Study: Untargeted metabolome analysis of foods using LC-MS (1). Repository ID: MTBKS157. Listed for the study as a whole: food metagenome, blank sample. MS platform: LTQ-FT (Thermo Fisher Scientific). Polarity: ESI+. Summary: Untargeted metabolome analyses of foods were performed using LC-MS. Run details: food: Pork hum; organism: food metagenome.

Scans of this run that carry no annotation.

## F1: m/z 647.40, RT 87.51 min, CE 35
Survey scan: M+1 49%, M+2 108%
mass_to_charge <- c(195.1826, 244.1623, 315.3175, 369.8199, 435.3732, 530.2260, 604.3788, 611.2708, 628.6929, 629.5522)
i <- c(2, 4, 2, 4, 2, 2, 3, 100, 27, 13)

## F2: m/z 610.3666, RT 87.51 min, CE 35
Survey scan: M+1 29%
mass_to_charge <- c(330.2296, 332.2196, 334.2849, 414.2815, 418.2518, 426.3408, 427.4313, 440.2266, 452.2847, 467.4995, 479.6520, 481.4005, 537.4589, 538.2155, 539.4803, 551.6501, 552.4349, 553.4312, 565.4532, 590.4300, 591.9205, 592.5784)
i <- c(10, 100, 23, 4, 4, 7, 4, 5, 7, 12, 4, 4, 7, 4, 22, 4, 5, 18, 5, 6, 4, 12)

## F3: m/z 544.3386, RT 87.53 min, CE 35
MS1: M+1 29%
mass_to_charge <- c(184.0602, 526.3911)
i <- c(13, 100)

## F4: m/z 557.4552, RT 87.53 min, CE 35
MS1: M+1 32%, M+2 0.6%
mass_to_charge <- c(354.3455, 388.4763, 401.3959, 402.6878, 410.4047, 415.4354, 416.5095, 424.4588, 434.3926, 438.4216, 452.3593, 474.4508, 488.4811, 494.4692, 503.9126, 504.5370, 505.5252, 512.7957, 522.5021, 523.5036, 540.5031, 541.5644)
i <- c(4, 12, 4, 9, 6, 4, 6, 11, 6, 10, 6, 5, 15, 5, 9, 15, 5, 4, 75, 31, 100, 31)

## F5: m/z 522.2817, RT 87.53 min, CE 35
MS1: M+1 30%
mass_to_charge <- c(184.0570, 263.2922, 337.3261, 417.1265, 504.1511)
i <- c(2, 3, 17, 5, 100)

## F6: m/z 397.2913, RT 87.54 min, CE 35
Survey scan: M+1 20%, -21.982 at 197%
mass_to_charge <- c(133.0086, 259.9746, 303.3720, 310.3744, 323.2220, 338.8611, 352.3181, 369.3708, 379.2730)
i <- c(4, 4, 8, 6, 6, 23, 9, 6, 100)

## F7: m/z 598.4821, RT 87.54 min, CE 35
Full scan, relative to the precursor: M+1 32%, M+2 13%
mass_to_charge <- c(262.0270, 300.3458, 319.3472, 340.8659, 344.1270, 358.4216, 369.3963, 392.7698, 398.2171, 402.4486, 413.5062, 426.5157, 427.7802, 433.5009, 450.3936, 521.4943, 539.4252, 541.1363, 557.6212, 578.8056, 580.5748, 581.8306)
i <- c(10, 7, 11, 11, 8, 6, 7, 7, 7, 9, 14, 8, 7, 8, 16, 25, 22, 7, 100, 9, 56, 17)

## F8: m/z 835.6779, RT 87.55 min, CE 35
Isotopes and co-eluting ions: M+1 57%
mass_to_charge <- c(389.3126, 459.5604, 507.4540, 509.6594, 543.5537, 557.5740, 577.6458, 581.6043, 595.7479, 605.5829, 613.7413, 629.5352, 651.5983, 665.5933, 679.5026, 693.5994, 711.6009, 723.6675, 765.7035, 781.6456, 799.8300, 817.7256)
i <- c(9, 10, 9, 9, 9, 16, 13, 22, 11, 9, 9, 9, 12, 12, 13, 16, 9, 13, 9, 27, 50, 100)

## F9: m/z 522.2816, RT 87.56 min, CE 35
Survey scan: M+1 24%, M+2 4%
mass_to_charge <- c(263.2177, 337.3478, 417.3293, 504.1619)
i <- c(5, 17, 6, 100)

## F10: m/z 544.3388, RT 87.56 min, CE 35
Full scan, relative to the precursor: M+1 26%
mass_to_charge <- c(184.0801, 526.4365, 527.4825)
i <- c(21, 100, 59)

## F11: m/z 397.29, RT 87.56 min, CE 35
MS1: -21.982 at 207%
mass_to_charge <- c(212.9623, 230.7937, 238.7921, 241.2901, 251.2613, 261.0215, 265.0835, 301.3379, 311.2692, 312.8392, 325.3753, 331.0271, 339.4183, 340.0789, 341.1371, 363.2283, 369.2650, 379.3298, 380.3195)
i <- c(7, 2, 3, 9, 4, 7, 3, 8, 2, 5, 10, 4, 78, 4, 6, 3, 3, 100, 8)

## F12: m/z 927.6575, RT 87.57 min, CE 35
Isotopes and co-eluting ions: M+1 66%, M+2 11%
mass_to_charge <- c(303.4389, 513.3326, 687.0687)
i <- c(100, 74, 76)

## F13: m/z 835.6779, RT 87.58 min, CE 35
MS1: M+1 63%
mass_to_charge <- c(389.4643, 447.4255, 461.3889, 489.4463, 491.5883, 519.5634, 543.5922, 545.5245, 557.5777, 559.4724, 581.6149, 601.4305, 609.4669, 629.5890, 651.6550, 652.6251, 701.6401, 737.2875, 747.6199, 781.5637, 799.7902, 817.6602)
i <- c(8, 8, 8, 8, 9, 8, 15, 8, 14, 8, 16, 7, 11, 9, 16, 8, 8, 7, 7, 16, 40, 100)

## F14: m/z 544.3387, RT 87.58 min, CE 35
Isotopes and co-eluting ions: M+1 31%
mass_to_charge <- c(184.0567, 185.0903, 526.4257, 527.4260)
i <- c(17, 3, 100, 50)

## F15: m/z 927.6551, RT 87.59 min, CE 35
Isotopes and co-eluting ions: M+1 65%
mass_to_charge <- c(298.2524, 372.2358, 402.3091, 436.2599, 445.0063, 561.0216, 583.4576, 601.4380, 645.3140, 669.1204, 714.2849, 770.5759, 788.3947, 819.1389, 846.9439, 873.8312, 877.4450, 881.1658, 891.9585, 907.1387, 909.2491, 909.9147)
i <- c(9, 3, 14, 5, 12, 13, 4, 12, 9, 4, 9, 23, 5, 8, 7, 13, 13, 10, 8, 7, 100, 24)

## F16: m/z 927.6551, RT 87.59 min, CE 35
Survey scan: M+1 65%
mass_to_charge <- c(375.3896, 650.5809, 663.1363, 742.8703, 856.6495, 867.0737, 898.1812, 905.8108, 910.2892)
i <- c(21, 44, 23, 13, 63, 15, 100, 53, 73)

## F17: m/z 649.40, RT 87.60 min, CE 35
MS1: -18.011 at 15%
mass_to_charge <- c(217.0589, 287.1093, 335.3551, 348.3285, 351.3010, 402.3099, 435.8580, 443.2770, 452.2191, 453.2894, 455.5342, 467.2021, 521.8633, 564.5700, 566.7756, 591.5424, 599.7252, 612.5203, 613.2202, 631.1402, 631.9495)
i <- c(4, 5, 20, 6, 9, 6, 5, 2, 6, 8, 5, 7, 2, 4, 3, 4, 6, 12, 51, 100, 6)

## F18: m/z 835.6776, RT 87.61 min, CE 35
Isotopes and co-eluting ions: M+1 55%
mass_to_charge <- c(461.4363, 483.6685, 523.4614, 543.4076, 555.4860, 557.6315, 559.6285, 561.6903, 577.4498, 579.8222, 591.6900, 595.6744, 629.7693, 651.9059, 665.5035, 693.5253, 737.5737, 751.8400, 781.3564, 781.9733, 799.7548, 817.6773)
i <- c(19, 11, 11, 16, 24, 24, 12, 15, 13, 11, 12, 17, 11, 13, 10, 13, 9, 11, 9, 15, 65, 100)

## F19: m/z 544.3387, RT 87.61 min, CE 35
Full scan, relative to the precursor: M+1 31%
mass_to_charge <- c(183.9887, 185.0744, 526.4090, 527.4772)
i <- c(19, 3, 100, 47)

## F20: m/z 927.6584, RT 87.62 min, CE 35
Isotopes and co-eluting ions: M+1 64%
mass_to_charge <- c(421.5182, 433.1700, 589.5340, 626.9760, 781.3446, 799.1591, 826.3873, 834.2448, 864.4932, 906.5355, 909.3693)
i <- c(10, 5, 10, 53, 14, 40, 8, 47, 11, 30, 100)

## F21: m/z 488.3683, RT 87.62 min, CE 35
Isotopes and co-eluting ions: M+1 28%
mass_to_charge <- c(183.8330, 249.0243, 280.8918, 345.3416, 357.4344, 366.9141, 382.1709, 396.3112, 403.2655, 410.2357, 411.1553, 420.6812, 426.3252, 433.2601, 435.1989, 438.9059, 445.3157, 446.5354, 452.6710, 461.5009, 470.1937, 471.3089)
i <- c(8, 14, 8, 7, 14, 5, 26, 19, 21, 4, 18, 29, 10, 24, 25, 42, 18, 48, 10, 22, 100, 8)

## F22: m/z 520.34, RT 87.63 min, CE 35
mass_to_charge <- c(184.0811, 271.7494, 339.2706, 484.8542, 502.4547)
i <- c(56, 2, 3, 3, 100)

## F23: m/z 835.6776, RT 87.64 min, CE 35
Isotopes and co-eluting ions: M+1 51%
mass_to_charge <- c(293.1516, 318.0231, 445.4259, 461.6840, 545.6827, 549.4924, 557.5122, 569.2847, 577.7419, 581.8301, 585.1464, 595.5849, 629.6882, 652.8619, 662.3782, 706.5447, 719.6831, 720.5830, 799.7626, 800.9737, 817.6617, 818.5850)
i <- c(16, 12, 22, 12, 16, 19, 29, 13, 22, 17, 14, 17, 14, 14, 14, 12, 16, 15, 55, 47, 92, 100)

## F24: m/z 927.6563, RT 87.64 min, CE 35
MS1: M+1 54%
mass_to_charge <- c(387.1480, 474.1397, 590.2928, 645.3474, 647.2225, 667.8793, 694.2145, 765.0154, 833.4296, 881.5373, 891.9785, 909.0347, 909.7497)
i <- c(9, 7, 13, 10, 19, 29, 53, 10, 11, 42, 56, 100, 42)

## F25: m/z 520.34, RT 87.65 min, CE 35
mass_to_charge <- c(184.0847, 439.0392, 501.5550, 502.4441)
i <- c(64, 2, 8, 100)

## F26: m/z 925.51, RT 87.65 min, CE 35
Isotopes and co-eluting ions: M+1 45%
mass_to_charge <- c(599.0929, 641.1697, 701.9948, 738.8911, 877.7520, 907.8843)
i <- c(52, 38, 50, 69, 23, 100)

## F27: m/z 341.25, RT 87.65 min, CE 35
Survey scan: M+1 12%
mass_to_charge <- c(121.0119, 135.0574, 187.0312, 247.3000, 305.3433, 323.2919)
i <- c(3, 2, 2, 5, 4, 100)

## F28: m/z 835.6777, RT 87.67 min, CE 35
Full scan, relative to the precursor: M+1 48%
mass_to_charge <- c(545.6961, 556.9930, 559.4418, 569.6328, 577.6281, 581.6402, 582.3865, 595.6997, 609.8054, 625.6076, 651.8028, 652.6433, 655.4741, 658.9169, 687.5211, 765.8288, 781.6147, 782.5672, 799.8341, 800.7021, 817.8502, 818.7797)
i <- c(20, 19, 34, 16, 19, 19, 22, 23, 15, 17, 17, 20, 19, 15, 20, 22, 36, 28, 40, 43, 100, 77)

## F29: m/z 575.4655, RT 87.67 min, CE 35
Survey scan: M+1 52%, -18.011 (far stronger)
mass_to_charge <- c(319.3279, 369.6986, 371.2144, 385.3561, 386.9429, 389.4691, 425.3120, 441.4866, 457.4682, 458.5225, 459.4379, 461.5305, 475.3969, 488.3762, 521.5328, 539.4609, 556.9675, 557.5904)
i <- c(4, 2, 4, 4, 6, 13, 13, 6, 8, 2, 16, 14, 6, 2, 14, 24, 26, 100)

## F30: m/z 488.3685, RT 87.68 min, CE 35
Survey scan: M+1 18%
mass_to_charge <- c(178.8229, 223.1803, 357.0670, 382.1477, 385.2316, 390.3148, 398.9463, 486.4414)
i <- c(47, 44, 46, 44, 100, 22, 67, 32)

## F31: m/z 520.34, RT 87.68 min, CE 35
mass_to_charge <- c(184.0959, 502.4077)
i <- c(60, 100)

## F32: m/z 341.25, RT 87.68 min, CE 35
mass_to_charge <- c(121.0424, 143.0751, 160.8365, 199.0867, 247.1447, 259.0795, 299.2523, 305.2830, 323.2712)
i <- c(3, 5, 3, 2, 8, 2, 8, 4, 100)

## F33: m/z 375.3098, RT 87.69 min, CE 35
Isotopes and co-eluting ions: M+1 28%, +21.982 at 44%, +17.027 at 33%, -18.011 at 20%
mass_to_charge <- c(204.9975, 255.3062, 305.1872, 328.9068, 331.1794, 339.4107, 357.3196)
i <- c(6, 2, 15, 8, 6, 5, 100)

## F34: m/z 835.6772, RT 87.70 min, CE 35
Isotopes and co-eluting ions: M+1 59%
mass_to_charge <- c(387.4521, 388.8374, 403.4138, 503.9064, 521.6575, 560.5098, 581.6653, 595.7314, 618.6303, 635.8766, 647.7217, 651.9637, 667.6533, 679.8027, 681.8690, 688.4926, 724.7147, 751.7183, 782.8455, 800.6409, 817.6157, 818.6273)
i <- c(34, 14, 18, 15, 15, 24, 25, 24, 17, 14, 25, 22, 14, 17, 13, 14, 15, 15, 27, 41, 52, 100)

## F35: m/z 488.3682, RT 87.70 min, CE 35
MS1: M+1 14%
mass_to_charge <- c(234.7482, 287.2868, 310.7082, 327.1826, 383.2971, 397.2964, 401.2802, 402.7306, 406.3022, 407.4282, 421.3451, 437.2383, 439.3753, 442.0664, 443.4071, 460.7972, 470.5095, 471.3154, 478.8043)
i <- c(7, 11, 3, 5, 8, 12, 8, 3, 12, 13, 11, 4, 3, 3, 6, 6, 100, 24, 9)

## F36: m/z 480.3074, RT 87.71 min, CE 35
mass_to_charge <- c(339.3802, 419.2507, 462.2003)
i <- c(61, 7, 100)

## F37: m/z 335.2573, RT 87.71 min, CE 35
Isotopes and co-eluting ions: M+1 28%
mass_to_charge <- c(134.9614, 145.0797, 147.0392, 149.1230, 161.1231, 163.0862, 171.1328, 175.0833, 177.1335, 217.2181, 231.1339, 235.1423, 241.2215, 243.2407, 249.1384, 259.2476, 261.1790, 267.2912, 289.2448, 293.2789, 299.3514, 317.2975)
i <- c(5, 3, 8, 13, 17, 9, 3, 6, 3, 4, 6, 4, 55, 14, 2, 100, 28, 4, 2, 4, 3, 28)

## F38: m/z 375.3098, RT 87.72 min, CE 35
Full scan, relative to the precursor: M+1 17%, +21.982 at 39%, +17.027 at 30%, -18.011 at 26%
mass_to_charge <- c(215.1754, 235.2166, 238.0975, 261.2895, 272.1103, 277.0390, 280.7568, 290.7971, 297.9662, 300.8813, 305.2023, 317.2811, 318.1205, 329.2023, 331.3068, 339.4135, 357.2943, 358.3096)
i <- c(3, 7, 5, 4, 12, 6, 7, 2, 3, 3, 52, 15, 4, 100, 38, 3, 67, 6)

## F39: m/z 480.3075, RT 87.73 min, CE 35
mass_to_charge <- c(339.3275, 419.2064, 462.2090)
i <- c(60, 4, 100)

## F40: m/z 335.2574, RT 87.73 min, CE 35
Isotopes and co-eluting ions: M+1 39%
mass_to_charge <- c(135.1317, 147.1051, 148.9320, 161.0178, 163.0726, 175.1560, 177.2076, 194.9542, 231.1904, 235.1669, 237.1966, 239.2909, 241.2089, 243.1362, 259.2035, 261.2825, 277.3427, 317.3156)
i <- c(2, 4, 7, 6, 6, 9, 3, 3, 9, 2, 3, 2, 62, 10, 100, 30, 45, 17)

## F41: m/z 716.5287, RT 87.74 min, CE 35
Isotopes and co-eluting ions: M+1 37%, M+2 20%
mass_to_charge <- c(267.1609, 393.1916, 423.6688, 445.6732, 542.2920, 544.2209, 557.0174, 565.7752, 582.1581, 596.6997, 603.7604, 616.2368, 649.4023, 670.0001, 680.0153, 681.3564, 699.0762)
i <- c(21, 55, 63, 19, 63, 70, 27, 25, 60, 42, 29, 35, 37, 33, 100, 32, 89)

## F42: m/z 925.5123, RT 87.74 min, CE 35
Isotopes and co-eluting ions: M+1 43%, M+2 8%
mass_to_charge <- c(262.2509, 398.4814, 587.2302, 617.5804, 890.3892)
i <- c(36, 60, 91, 100, 75)

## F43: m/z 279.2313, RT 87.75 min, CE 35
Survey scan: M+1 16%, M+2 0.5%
mass_to_charge <- c(95.0043, 109.1059, 123.0046, 137.0146, 147.0492, 151.0089, 161.0456, 163.0805, 165.1254, 173.0209, 177.1154, 179.0994, 181.1357, 187.2414, 191.0518, 195.1273, 205.1270, 209.1570, 219.2297, 223.1281, 243.1674, 261.2849)
i <- c(9, 9, 16, 26, 8, 16, 8, 7, 11, 12, 12, 8, 15, 11, 14, 23, 8, 34, 11, 31, 72, 100)

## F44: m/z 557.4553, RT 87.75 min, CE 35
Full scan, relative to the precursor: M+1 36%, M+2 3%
mass_to_charge <- c(257.1827, 273.0576, 325.2190, 327.1766, 335.2097, 343.3481, 369.3943, 383.2629, 387.4098, 395.4695, 397.3826, 409.4249, 423.3575, 431.5229, 437.3855, 465.2136, 473.4590, 487.4210, 501.5079, 503.4579, 521.5081, 539.5117)
i <- c(4, 4, 5, 4, 3, 3, 4, 5, 6, 4, 7, 5, 8, 3, 8, 5, 8, 5, 5, 15, 73, 100)

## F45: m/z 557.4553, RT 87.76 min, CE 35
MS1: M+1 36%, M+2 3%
mass_to_charge <- c(279.0020, 313.2338, 325.2239, 369.4279, 395.2690, 397.6561, 411.4756, 413.4603, 423.2247, 437.3720, 441.4200, 451.3644, 459.5360, 473.5436, 487.5390, 501.4138, 503.4485, 504.5844, 521.5037, 522.4756, 539.5392, 540.4866)
i <- c(5, 5, 5, 6, 7, 5, 4, 5, 5, 8, 4, 10, 6, 9, 11, 6, 17, 11, 93, 59, 100, 58)

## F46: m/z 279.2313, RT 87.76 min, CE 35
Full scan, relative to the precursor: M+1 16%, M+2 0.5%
mass_to_charge <- c(123.0506, 124.0838, 138.0724, 151.0445, 152.0706, 166.2179, 173.0323, 174.1301, 180.1199, 188.1808, 192.1773, 195.0899, 196.0994, 205.1047, 206.2368, 209.0890, 210.1894, 222.9889, 224.1512, 244.2224, 248.9536, 262.1571)
i <- c(12, 7, 14, 9, 9, 8, 7, 12, 10, 13, 17, 8, 20, 9, 8, 12, 25, 10, 24, 75, 8, 100)

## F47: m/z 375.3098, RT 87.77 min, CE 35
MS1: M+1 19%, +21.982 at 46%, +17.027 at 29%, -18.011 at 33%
mass_to_charge <- c(181.0003, 210.9914, 243.2167, 245.1335, 252.0350, 266.2128, 271.2621, 274.9868, 275.8307, 279.2101, 305.2978, 317.2480, 329.3587, 331.1553, 332.3109, 339.3648, 357.3134, 358.2025, 360.1591)
i <- c(3, 3, 4, 12, 4, 3, 12, 2, 8, 3, 91, 7, 49, 18, 4, 6, 100, 2, 2)

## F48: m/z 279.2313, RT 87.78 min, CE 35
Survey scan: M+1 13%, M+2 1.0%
mass_to_charge <- c(95.0245, 109.0754, 123.0343, 137.0298, 150.9590, 159.1054, 162.9922, 164.9997, 167.0843, 173.0646, 177.1795, 179.1736, 181.0326, 187.0629, 191.1900, 195.1288, 205.1187, 209.1293, 219.0662, 223.1815, 243.2666, 261.3026)
i <- c(9, 9, 19, 17, 20, 10, 7, 22, 9, 14, 14, 18, 12, 8, 10, 25, 14, 47, 7, 28, 82, 100)

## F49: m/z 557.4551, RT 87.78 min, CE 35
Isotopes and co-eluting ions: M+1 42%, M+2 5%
mass_to_charge <- c(291.3048, 317.3806, 339.3300, 351.3477, 353.3991, 369.3021, 387.4684, 395.4525, 397.2725, 401.4467, 409.4296, 415.3532, 423.4258, 429.2124, 445.4838, 447.3590, 451.4577, 473.5120, 501.4630, 503.5635, 521.4313, 539.4332)
i <- c(2, 4, 3, 3, 3, 3, 4, 2, 4, 3, 4, 7, 5, 4, 5, 3, 5, 5, 3, 12, 87, 100)

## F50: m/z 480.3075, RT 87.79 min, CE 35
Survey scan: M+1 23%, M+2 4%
mass_to_charge <- c(339.2976, 419.1416, 462.2995)
i <- c(59, 8, 100)

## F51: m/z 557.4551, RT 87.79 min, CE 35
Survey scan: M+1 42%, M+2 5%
mass_to_charge <- c(237.2502, 239.0017, 291.2588, 295.1539, 315.0579, 331.3467, 394.4637, 401.3638, 409.3865, 413.3615, 415.4751, 423.2885, 433.6672, 451.4089, 487.4539, 501.6060, 503.5113, 515.5911, 521.4424, 522.5411, 539.4485, 540.4362)
i <- c(5, 5, 6, 7, 7, 6, 5, 7, 7, 13, 13, 5, 5, 5, 16, 5, 19, 6, 100, 81, 90, 84)

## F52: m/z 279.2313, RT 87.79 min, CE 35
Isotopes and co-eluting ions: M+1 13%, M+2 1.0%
mass_to_charge <- c(94.9956, 109.9286, 124.0644, 138.0761, 149.1836, 152.0761, 161.9470, 165.1450, 173.1640, 174.1067, 178.0707, 180.1346, 182.0970, 188.0447, 196.1266, 202.1277, 205.9703, 209.2551, 210.1709, 224.2019, 244.2124, 262.2786)
i <- c(6, 6, 7, 11, 7, 14, 8, 6, 7, 11, 8, 9, 7, 8, 19, 6, 13, 8, 22, 30, 53, 100)

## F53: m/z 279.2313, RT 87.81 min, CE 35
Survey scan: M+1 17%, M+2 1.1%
mass_to_charge <- c(94.9470, 108.9599, 123.0093, 136.9612, 149.0378, 151.0756, 161.0961, 163.0941, 165.0078, 173.1540, 177.1065, 179.1340, 181.1345, 187.1375, 191.1507, 195.0771, 205.1443, 209.1022, 219.1624, 223.1523, 243.2087, 261.2766)
i <- c(11, 10, 18, 23, 7, 18, 10, 8, 14, 16, 11, 10, 15, 9, 9, 22, 13, 26, 9, 26, 74, 100)

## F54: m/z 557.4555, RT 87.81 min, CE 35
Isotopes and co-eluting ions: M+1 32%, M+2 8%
mass_to_charge <- c(279.2853, 313.3819, 317.2700, 337.1755, 369.4576, 395.3900, 397.4396, 401.4346, 409.4958, 410.9427, 415.4683, 433.4647, 439.4756, 445.4972, 459.2809, 473.5547, 488.5043, 503.5953, 521.4695, 522.6074, 539.4666, 540.6868)
i <- c(6, 3, 3, 2, 5, 5, 3, 3, 5, 2, 8, 4, 4, 2, 2, 6, 3, 9, 78, 5, 100, 3)

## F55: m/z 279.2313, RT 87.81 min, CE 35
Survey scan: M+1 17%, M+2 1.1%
mass_to_charge <- c(94.9348, 123.0190, 136.8509, 137.9346, 151.1372, 152.1045, 162.1143, 165.1883, 166.0356, 167.0974, 178.0513, 182.1571, 192.1501, 195.1092, 196.0400, 202.0805, 206.2281, 209.0816, 210.0841, 224.1471, 244.2881, 261.7900)
i <- c(10, 11, 18, 17, 11, 10, 10, 10, 14, 12, 11, 10, 9, 12, 16, 10, 12, 15, 32, 25, 100, 40)

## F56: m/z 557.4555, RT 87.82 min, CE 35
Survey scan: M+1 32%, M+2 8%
mass_to_charge <- c(201.0742, 205.1163, 269.3168, 301.1068, 309.2168, 347.8657, 349.2413, 365.1023, 395.3173, 407.3958, 415.3995, 421.6522, 423.4308, 433.4441, 465.3708, 473.3925, 478.1049, 521.6506, 522.6157, 539.5443, 540.4108, 541.1544)
i <- c(13, 12, 12, 19, 14, 21, 20, 12, 13, 27, 10, 13, 24, 16, 14, 19, 13, 100, 85, 48, 70, 16)

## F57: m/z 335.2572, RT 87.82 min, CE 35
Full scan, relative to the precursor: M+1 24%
mass_to_charge <- c(119.1351, 133.0750, 135.1684, 140.9985, 144.9341, 148.9789, 157.2025, 161.0804, 163.0358, 167.0918, 171.0612, 177.0680, 231.0580, 235.1895, 241.2640, 243.0687, 259.2311, 261.2811, 275.2684, 277.3387, 290.0072, 317.3758)
i <- c(5, 5, 13, 6, 9, 17, 7, 3, 10, 6, 5, 9, 3, 9, 67, 8, 100, 15, 6, 95, 3, 33)

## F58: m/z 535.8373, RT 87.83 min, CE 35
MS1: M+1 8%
mass_to_charge <- c(159.8763, 287.1193, 302.3346, 311.8353, 335.3155, 336.0912, 339.9219, 363.3176, 420.9034, 424.1458, 447.2458, 475.2238, 476.8352, 502.5731, 506.7352, 514.5349, 517.2198, 518.2736)
i <- c(3, 12, 5, 2, 5, 5, 12, 5, 9, 4, 6, 13, 2, 20, 6, 40, 100, 24)

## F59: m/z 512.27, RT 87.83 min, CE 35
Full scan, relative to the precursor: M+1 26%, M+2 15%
mass_to_charge <- c(181.0037, 185.9027, 269.1305, 273.9061, 313.9847, 318.3070, 330.2423, 365.2983, 373.9355, 379.1081, 457.1528, 463.2299, 466.7814, 470.9532, 479.1885, 483.5806, 489.8045, 491.0087, 493.3404, 494.2006, 495.3979, 503.7354)
i <- c(30, 34, 15, 14, 53, 70, 30, 31, 28, 23, 13, 48, 49, 32, 10, 73, 60, 20, 35, 100, 14, 43)

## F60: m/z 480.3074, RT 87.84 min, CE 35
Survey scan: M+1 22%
mass_to_charge <- c(419.9731, 436.6558, 439.7521, 458.9137, 462.5223, 463.2077, 472.4164)
i <- c(4, 3, 2, 2, 9, 100, 3)

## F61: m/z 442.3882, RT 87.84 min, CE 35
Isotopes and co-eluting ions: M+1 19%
mass_to_charge <- c(135.0735, 165.1925, 263.1892, 281.1447, 299.2834, 305.9922, 311.3244, 355.7859, 368.3945, 372.6585, 379.2555, 383.3269, 424.0974, 424.7488)
i <- c(4, 12, 8, 32, 2, 5, 4, 8, 6, 6, 3, 100, 11, 4)

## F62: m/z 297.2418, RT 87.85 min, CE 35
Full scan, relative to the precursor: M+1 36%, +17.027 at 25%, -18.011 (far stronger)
mass_to_charge <- c(183.0617, 197.0287, 221.1550, 224.9993, 237.2573, 239.1880, 251.1912, 279.2798)
i <- c(3, 3, 2, 3, 5, 6, 4, 100)

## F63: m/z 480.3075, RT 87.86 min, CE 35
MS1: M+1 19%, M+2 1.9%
mass_to_charge <- c(301.9102, 339.2708, 413.2236, 420.2332, 462.6550, 463.3962)
i <- c(2, 9, 2, 3, 40, 100)
